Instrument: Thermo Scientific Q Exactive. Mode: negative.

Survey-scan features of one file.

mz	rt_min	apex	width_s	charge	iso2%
140.965	17.50	3.1e6	3	-	-
75.008	17.50	1.1e6	14	-	-
180.088	17.51	1.6e6	32	1	-
122.022	17.51	1.4e6	66	-	-
106.041	17.51	1.2e6	2	-	-
384.951	17.51	1.0e6	4	-	-
246.981	17.52	1.3e7	9	1	-
262.955	17.52	4.1e6	6	-	-
368.976	17.52	2.5e6	6	1	-
196.983	17.52	1.7e6	7	1	8
154.062	17.52	1.1e6	4	1	-
99.006	17.52	2.2e7	74	-	-
352.945	17.53	1.4e6	6	-	-
302.947	17.53	1.1e6	6	1	-
146.966	17.53	3.9e6	2	-	-
286.973	17.53	3.0e6	7	-	-
220.944	17.53	1.2e6	8	-	-
131.083	17.54	1.7e6	28	-	-
204.970	17.56	5.0e6	11	-	-
176.983	17.56	2.3e6	22	-	-
270.942	17.56	1.5e6	9	1	-
140.963	17.57	2.9e6	6	1	-
141.069	17.58	2.0e6	3	-	-
200.954	17.59	1.1e6	19	-	-
100.986	17.59	1.0e6	24	-	-
140.964	17.62	1.8e6	4	-	-
162.960	17.62	1.6e6	15	-	-
141.072	17.65	1.8e6	3	-	-
134.047	17.70	7.5e6	38	-	-
75.008	17.71	1.2e6	27	-	-
140.962	17.74	1.0e6	3	1	-
201.025	17.81	2.0e6	26	1	-
105.989	17.82	2.8e6	26	-	-
119.017	17.88	1.8e6	21	-	-
78.959	17.92	4.3e6	27	-	-
96.970	17.95	2.6e7	26	-	-
145.098	17.95	1.2e7	6	-	-
155.002	17.95	8.3e6	33	-	-
94.981	17.95	7.3e6	27	-	-
227.101	17.95	1.1e6	7	1	-
89.024	17.96	4.9e6	27	1	-
